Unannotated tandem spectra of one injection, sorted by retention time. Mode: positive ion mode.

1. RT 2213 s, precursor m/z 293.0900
[124.9588]=5;
[215.0739]=5;
[247.2168]=11;
[256.9784]=5;
[275.2120]=8;
[293.0892]=100

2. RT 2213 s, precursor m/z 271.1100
[57.0710]=6;
[71.0865]=4;
[103.0759]=5;
[211.0866]=23;
[229.0973]=35;
[239.0813]=7;
[257.0920]=100;
[271.1076]=24

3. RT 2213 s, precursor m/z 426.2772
[161.0714]=5;
[175.0867]=88;
[177.0665]=21;
[234.1851]=32;
[248.2018]=5;
[316.2265]=5;
[349.2496]=12;
[366.2528]=5;
[380.2699]=92;
[381.2536]=38;
[391.2365]=5;
[394.2485]=4;
[408.2649]=66;
[409.2489]=100

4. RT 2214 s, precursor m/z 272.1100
[57.0711]=4;
[212.0905]=18;
[229.0978]=4;
[230.1005]=35;
[240.0845]=4;
[257.0918]=8;
[258.0954]=100;
[272.1109]=27

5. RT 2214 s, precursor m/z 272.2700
[57.0709]=7;
[117.0918]=4;
[212.0897]=18;
[229.0970]=6;
[230.1007]=35;
[258.0955]=100;
[272.2669]=19

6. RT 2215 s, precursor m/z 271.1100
[57.0710]=8;
[71.0864]=5;
[103.0760]=5;
[117.0913]=3;
[211.0865]=24;
[229.0973]=39;
[239.0816]=5;
[253.0971]=3;
[257.0921]=100;
[271.1076]=24

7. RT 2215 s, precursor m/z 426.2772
[161.0715]=3;
[175.0866]=88;
[177.0666]=15;
[234.1855]=32;
[248.2008]=5;
[349.2508]=6;
[363.2425]=5;
[366.2566]=4;
[380.2693]=100;
[381.2509]=32;
[391.2367]=13;
[408.2645]=73;
[409.2484]=94

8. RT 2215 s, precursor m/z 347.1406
[158.0603]=4;
[172.0392]=7;
[186.0552]=14;
[230.0813]=54;
[329.1294]=4;
[347.1390]=100

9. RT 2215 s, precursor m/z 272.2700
[57.0709]=4;
[71.0865]=3;
[103.0762]=3;
[212.0893]=29;
[229.0967]=4;
[230.1008]=35;
[257.0919]=8;
[258.0952]=100;
[272.2667]=27

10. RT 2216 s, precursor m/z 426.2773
[161.0719]=7;
[175.0866]=69;
[177.0659]=24;
[200.1201]=4;
[234.1855]=34;
[248.2017]=4;
[317.8792]=4;
[380.2698]=93;
[380.3143]=6;
[381.2522]=33;
[391.2382]=14;
[394.2496]=6;
[408.2657]=76;
[409.2488]=100

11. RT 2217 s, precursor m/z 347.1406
[158.0601]=3;
[172.0393]=7;
[186.0553]=15;
[230.0812]=43;
[329.1295]=3;
[347.1393]=100

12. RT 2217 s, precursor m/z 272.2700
[57.0709]=11;
[71.0865]=4;
[103.0761]=8;
[212.0897]=22;
[229.0968]=3;
[230.1002]=36;
[240.0848]=3;
[257.0926]=9;
[258.0954]=100;
[272.2661]=32

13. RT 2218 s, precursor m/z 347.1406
[158.0606]=4;
[172.0396]=5;
[186.0547]=12;
[230.0813]=54;
[329.1287]=4;
[347.1391]=100

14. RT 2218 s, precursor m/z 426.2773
[161.0718]=4;
[175.0868]=85;
[177.0660]=20;
[234.1849]=36;
[248.2009]=5;
[349.2523]=4;
[377.2232]=4;
[380.2699]=100;
[381.2536]=37;
[391.2380]=8;
[394.2475]=5;
[408.2641]=83;
[409.1991]=7;
[409.2491]=100

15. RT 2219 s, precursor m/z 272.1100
[57.0710]=5;
[212.0906]=23;
[229.0962]=3;
[230.1009]=31;
[240.0862]=5;
[258.0954]=100;
[266.9188]=4;
[272.1113]=19

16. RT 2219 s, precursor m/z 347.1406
[158.0598]=3;
[172.0397]=4;
[186.0549]=13;
[230.0583]=2;
[230.0812]=53;
[329.1284]=3;
[347.1391]=100

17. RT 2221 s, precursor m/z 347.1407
[158.0603]=2;
[172.0399]=8;
[186.0551]=12;
[212.0707]=2;
[230.0812]=49;
[329.1288]=4;
[347.1390]=100

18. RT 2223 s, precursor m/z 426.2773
[74.9712]=3;
[175.0866]=76;
[177.0664]=20;
[189.2363]=4;
[234.1850]=29;
[366.2562]=5;
[380.2696]=88;
[381.2545]=40;
[394.2499]=5;
[408.2659]=69;
[409.2488]=100

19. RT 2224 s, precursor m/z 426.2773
[132.1482]=3;
[161.0711]=5;
[175.0866]=74;
[177.0665]=19;
[234.1856]=29;
[282.7774]=5;
[310.9161]=4;
[348.2458]=5;
[380.2691]=69;
[381.2542]=40;
[383.0457]=4;
[391.2407]=5;
[408.2651]=67;
[409.2487]=100

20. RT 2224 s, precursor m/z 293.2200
[51.0270]=1;
[84.9960]=2;
[85.0405]=2;
[97.0208]=2;
[97.0275]=2;
[102.9951]=1;
[247.2168]=27;
[275.2130]=12;
[290.9471]=2;
[293.2223]=100

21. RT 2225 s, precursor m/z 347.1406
[158.0600]=4;
[172.0396]=7;
[186.0551]=13;
[230.0812]=45;
[329.1291]=3;
[347.1391]=100

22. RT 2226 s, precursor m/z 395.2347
[174.9603]=2;
[334.2130]=2;
[349.2261]=15;
[351.2424]=27;
[395.2327]=100

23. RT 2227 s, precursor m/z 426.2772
[58.0378]=4;
[158.1516]=4;
[161.0715]=5;
[175.0868]=86;
[177.0663]=18;
[234.1855]=35;
[349.2504]=6;
[363.2454]=4;
[380.2692]=100;
[381.2516]=36;
[394.2472]=6;
[408.2654]=68;
[409.2486]=95;
[426.2829]=5

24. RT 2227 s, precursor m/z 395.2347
[125.0014]=1;
[256.2286]=2;
[284.2000]=2;
[334.2157]=3;
[349.2274]=19;
[351.2434]=18;
[358.0312]=2;
[377.2198]=3;
[395.2328]=100

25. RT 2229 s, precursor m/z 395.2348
[157.0253]=1;
[166.2010]=1;
[191.1587]=1;
[241.0096]=1;
[284.2007]=1;
[333.2335]=1;
[334.2159]=6;
[349.2278]=20;
[351.2431]=22;
[377.2235]=2;
[395.2328]=100

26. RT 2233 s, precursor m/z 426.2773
[66.0369]=5;
[147.8102]=5;
[175.0865]=83;
[177.0664]=22;
[202.9562]=6;
[234.1851]=31;
[248.2015]=6;
[375.7896]=6;
[380.2695]=100;
[381.2530]=34;
[408.2200]=5;
[408.2660]=59;
[409.2482]=95;
[413.6877]=5

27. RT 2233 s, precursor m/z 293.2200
[85.0408]=2;
[125.9118]=2;
[148.1290]=2;
[148.9212]=2;
[189.1638]=3;
[244.0207]=2;
[247.2169]=30;
[275.2128]=16;
[293.2222]=100

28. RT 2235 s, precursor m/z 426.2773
[161.0719]=6;
[175.0865]=65;
[177.0661]=24;
[177.1755]=5;
[202.8955]=5;
[234.1852]=35;
[267.7685]=5;
[318.3322]=5;
[349.2525]=5;
[380.2696]=88;
[381.2523]=34;
[394.2509]=6;
[408.2660]=80;
[409.2488]=100

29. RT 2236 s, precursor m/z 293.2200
[85.0408]=2;
[188.8736]=1;
[247.2173]=31;
[275.2123]=12;
[293.2221]=100

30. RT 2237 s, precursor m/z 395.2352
[284.2006]=3;
[333.2310]=2;
[334.2160]=5;
[349.2274]=20;
[351.2433]=22;
[367.2362]=1;
[377.2217]=4;
[395.2328]=100

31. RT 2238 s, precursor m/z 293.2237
[67.8992]=2;
[84.8948]=2;
[85.0403]=2;
[91.9112]=2;
[107.0797]=2;
[247.2169]=26;
[275.2122]=13;
[276.1925]=3;
[293.2222]=100

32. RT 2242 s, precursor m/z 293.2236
[120.0455]=2;
[125.9459]=2;
[219.9924]=1;
[247.2169]=28;
[265.2275]=2;
[275.2119]=15;
[293.2222]=100

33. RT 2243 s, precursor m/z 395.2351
[284.2017]=3;
[323.2466]=2;
[328.1900]=1;
[333.2317]=2;
[334.2168]=5;
[349.2274]=19;
[351.2434]=20;
[367.2386]=1;
[377.2224]=2;
[395.2328]=100

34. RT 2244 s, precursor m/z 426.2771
[170.1749]=6;
[175.0867]=80;
[177.0661]=22;
[234.1861]=32;
[248.2019]=6;
[337.8073]=6;
[349.2533]=7;
[361.8641]=7;
[380.2697]=100;
[381.2546]=37;
[391.2381]=8;
[408.2672]=72;
[409.2487]=94

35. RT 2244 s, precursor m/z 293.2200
[81.9866]=1;
[85.0406]=3;
[108.9957]=2;
[135.0119]=2;
[162.0957]=2;
[247.2171]=32;
[275.2125]=16;
[293.2224]=100

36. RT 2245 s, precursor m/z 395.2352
[284.2008]=2;
[323.2477]=1;
[334.2166]=6;
[349.2272]=18;
[351.2429]=24;
[377.2214]=3;
[395.2328]=100

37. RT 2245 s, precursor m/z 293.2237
[85.0406]=3;
[129.8654]=2;
[131.1174]=2;
[246.9305]=2;
[247.2168]=26;
[275.2116]=12;
[293.2221]=100

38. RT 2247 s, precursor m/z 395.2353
[284.2018]=2;
[333.2319]=2;
[334.2170]=5;
[349.2270]=19;
[351.2431]=21;
[367.2348]=1;
[377.2224]=3;
[395.2328]=100

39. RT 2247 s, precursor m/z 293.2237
[85.0406]=3;
[97.8928]=1;
[99.8637]=1;
[247.2168]=38;
[275.2120]=11;
[293.2224]=100

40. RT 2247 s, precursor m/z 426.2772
[175.0869]=79;
[177.0659]=29;
[234.1853]=32;
[315.1225]=7;
[349.2512]=8;
[380.2705]=100;
[381.2538]=32;
[393.2312]=8;
[394.2523]=8;
[408.2648]=75;
[409.2484]=98

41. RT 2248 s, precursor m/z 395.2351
[284.2021]=2;
[323.2470]=1;
[333.2308]=1;
[334.2177]=5;
[349.2273]=16;
[351.2429]=21;
[367.2347]=1;
[377.2219]=3;
[395.2328]=100

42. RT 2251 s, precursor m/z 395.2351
[284.2007]=2;
[333.2307]=1;
[334.2158]=6;
[349.2273]=20;
[351.2428]=21;
[377.2223]=2;
[395.2328]=100

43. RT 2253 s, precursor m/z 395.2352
[284.2004]=1;
[323.2496]=1;
[333.2306]=1;
[334.2168]=5;
[337.9937]=1;
[349.2272]=18;
[351.2429]=20;
[367.2407]=1;
[377.2210]=1;
[395.2328]=100

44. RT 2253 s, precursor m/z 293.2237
[85.0404]=4;
[89.9511]=2;
[182.2253]=2;
[216.7872]=2;
[247.2166]=29;
[275.2115]=16;
[276.1961]=2;
[293.2223]=100

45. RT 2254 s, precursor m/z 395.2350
[284.2003]=1;
[333.2344]=1;
[334.2158]=6;
[349.2274]=18;
[351.2429]=24;
[377.2217]=3;
[395.2328]=100

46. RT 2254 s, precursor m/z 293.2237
[53.9205]=1;
[85.0404]=3;
[136.1644]=2;
[190.7860]=2;
[247.2167]=24;
[275.2119]=13;
[293.2222]=100

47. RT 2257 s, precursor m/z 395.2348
[284.2009]=2;
[323.2487]=1;
[333.2322]=1;
[334.2166]=5;
[349.2271]=20;
[351.2430]=24;
[367.2371]=1;
[377.2220]=2;
[395.2328]=100

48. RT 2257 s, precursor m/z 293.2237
[53.9618]=2;
[85.0403]=3;
[198.0079]=2;
[232.9876]=2;
[247.2169]=32;
[265.2290]=3;
[275.2117]=15;
[293.2222]=100

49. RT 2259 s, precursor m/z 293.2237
[74.0583]=2;
[194.0067]=2;
[247.2166]=36;
[265.2281]=3;
[275.2135]=15;
[293.2221]=100

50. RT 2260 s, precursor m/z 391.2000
[57.0709]=8;
[71.0865]=16;
[149.0235]=100;
[167.0340]=6;
[187.2075]=4;
[299.1209]=4;
[304.1599]=5;
[305.1653]=5;
[345.1950]=6;
[373.1916]=59;
[391.2007]=17

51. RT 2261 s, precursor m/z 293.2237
[85.0404]=4;
[202.1908]=2;
[240.8469]=2;
[247.2167]=22;
[275.2120]=12;
[293.2222]=100

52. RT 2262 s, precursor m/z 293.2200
[110.9680]=2;
[113.8971]=3;
[183.8942]=3;
[201.2428]=3;
[231.9964]=3;
[234.2446]=3;
[247.2172]=32;
[275.2128]=11;
[293.2227]=100

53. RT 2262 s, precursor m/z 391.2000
[57.0709]=4;
[71.0865]=15;
[116.0671]=4;
[149.0235]=100;
[159.1002]=3;
[304.0179]=4;
[345.1959]=8;
[347.3101]=3;
[373.1918]=66;
[391.2016]=21

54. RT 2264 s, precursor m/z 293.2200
[70.9060]=3;
[121.1018]=4;
[127.0295]=4;
[247.2166]=30;
[259.9741]=4;
[275.2122]=17;
[293.2223]=100

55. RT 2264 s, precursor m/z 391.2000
[57.0710]=14;
[68.8882]=3;
[71.0866]=5;
[149.0235]=100;
[151.8711]=4;
[157.1515]=3;
[167.0340]=7;
[189.0905]=4;
[321.0163]=4;
[345.1950]=7;
[373.1915]=65;
[380.4480]=4;
[391.2008]=21

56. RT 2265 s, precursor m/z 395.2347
[69.0254]=3;
[72.8797]=3;
[159.1176]=3;
[284.2003]=4;
[334.2164]=3;
[349.2272]=22;
[351.2437]=30;
[377.2200]=4;
[395.2325]=100

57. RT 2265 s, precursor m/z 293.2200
[65.8383]=5;
[77.1667]=5;
[79.5774]=4;
[97.7036]=5;
[104.5979]=5;
[247.2179]=27;
[275.2119]=12;
[293.2231]=100

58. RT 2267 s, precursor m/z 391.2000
[55.0362]=3;
[57.0710]=6;
[71.0866]=6;
[149.0236]=100;
[167.0343]=6;
[304.1591]=4;
[305.1661]=3;
[345.1973]=6;
[373.1909]=56;
[391.2032]=21

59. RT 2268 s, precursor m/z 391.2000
[57.0711]=16;
[71.0866]=14;
[129.9410]=3;
[149.0235]=100;
[167.0348]=6;
[213.1245]=3;
[258.8777]=4;
[373.1909]=58;
[391.2029]=20

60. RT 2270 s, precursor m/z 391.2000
[57.0710]=7;
[71.0866]=13;
[149.0235]=100;
[150.0444]=4;
[167.0345]=6;
[292.6817]=3;
[373.1892]=27;
[391.2014]=5

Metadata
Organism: Streptomyces coelicolor
Acquired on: Diones UltiMate 3000
Preparation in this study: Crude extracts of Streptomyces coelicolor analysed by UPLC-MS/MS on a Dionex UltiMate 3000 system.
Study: Streptomyces data August 2019
Keywords: Streptomyces
MassIVE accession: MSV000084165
